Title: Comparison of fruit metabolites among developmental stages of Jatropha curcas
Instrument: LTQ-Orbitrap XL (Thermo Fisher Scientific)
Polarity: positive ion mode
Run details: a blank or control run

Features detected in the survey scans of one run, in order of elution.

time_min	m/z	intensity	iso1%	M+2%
16.67	380.041	1.8e4	-	-
16.67	325.197	1.6e4	-	-
16.73	378.044	2.8e4	-	-
16.80	114.091	5.2e4	-	-
16.80	412.202	2.8e4	-	-
16.80	548.932	2.0e4	-	-
16.83	235.169	4.9e4	-	-
16.83	314.181	1.9e4	-	-
16.83	254.196	1.7e4	-	-
16.86	1132.738	3.6e4	-	-
16.86	209.138	3.4e4	-	-
16.86	273.225	2.0e4	-	-
16.90	534.936	2.3e4	-	-
16.90	188.724	1.7e4	-	-
16.93	1080.551	1.9e4	-	-
16.93	157.999	1.8e4	-	-
16.93	188.732	1.6e4	-	-
16.96	235.175	5.6e4	-	-
16.96	235.185	5.2e4	-	-
17.02	307.990	2.0e4	-	-
17.06	380.041	1.8e4	-	-
17.06	109.101	1.7e4	-	-
17.12	121.086	4.1e4	-	-
17.15	286.201	1.6e4	-	-
17.22	117.091	3.7e4	-	-
17.25	157.086	7.0e4	-	-
17.25	306.113	2.6e4	-	-
17.25	116.143	1.8e4	-	-
17.32	235.176	4.5e4	-	-
17.32	288.180	1.9e4	-	-
17.38	111.117	1.7e4	-	-
17.48	415.699	2.6e4	-	-
17.48	100.076	1.7e4	-	-
17.48	552.355	1.7e4	-	-
17.54	534.936	1.8e4	-	-
17.61	237.186	5.8e4	-	-
17.61	404.249	3.8e4	-	-
17.64	372.259	3.9e4	-	-
17.71	187.169	2.0e4	-	-
17.71	302.232	1.6e4	-	-
17.74	369.118	2.4e4	-	-
17.74	238.165	1.9e4	-	-
17.77	372.129	6.3e4	14	-
17.77	257.211	2.2e4	-	-
17.77	471.071	1.9e4	-	-
17.81	163.039	4.2e4	-	-
17.81	327.201	4.1e4	-	-
17.84	235.186	3.8e4	-	-
17.84	535.270	2.3e4	-	-
17.84	316.284	2.1e4	-	-
17.87	157.086	6.3e4	-	-
17.87	810.391	1.6e4	-	-
17.90	377.084	2.7e4	-	-
17.90	235.192	2.0e4	-	-
17.97	415.448	3.4e4	-	-
18.00	565.155	5.5e4	30	-
18.00	237.186	4.5e4	-	-
18.00	270.191	3.6e4	-	-
18.03	380.041	1.9e4	-	-
18.06	253.164	3.6e4	-	-
18.06	415.197	3.2e4	-	-
18.06	298.222	2.6e4	-	-
18.09	102.093	3.1e4	-	-
18.09	157.999	1.9e4	-	-
18.13	188.726	1.6e4	-	-
18.16	235.174	4.2e4	-	-
18.16	358.207	4.0e4	-	-
18.16	541.615	3.6e4	-	-
18.16	228.167	1.7e4	-	-
18.19	293.196	1.8e4	-	-
18.19	268.212	1.7e4	-	-
18.19	826.408	1.6e4	-	-
18.25	327.201	3.4e4	-	-
18.25	372.259	2.5e4	-	-
18.25	196.091	1.8e4	-	-
18.25	290.196	1.7e4	-	-
18.29	235.175	5.3e4	-	-
18.29	1133.740	1.7e4	-	-
18.32	194.147	2.4e4	-	-
18.32	298.245	1.9e4	-	-
18.35	546.613	2.3e4	-	-
18.38	316.284	1.8e4	-	-
18.41	416.373	1.9e4	-	-
18.41	271.263	1.8e4	-	-
18.41	288.180	1.7e4	-	-
18.48	235.169	4.1e4	-	-
18.48	312.253	1.8e4	-	-
18.48	352.339	1.6e4	-	-
18.51	178.036	2.3e4	-	-
18.54	358.207	2.7e4	-	-
18.54	552.354	1.9e4	-	-
18.54	262.165	1.9e4	-	-
18.57	171.034	5.0e4	-	-
18.61	448.275	4.6e4	-	-
18.61	248.185	1.9e4	-	-
18.61	239.164	1.7e4	-	-
18.64	235.176	3.7e4	-	-
18.64	387.201	3.5e4	34	-
18.64	757.217	2.0e4	-	-
18.67	758.221	2.3e4	-	-
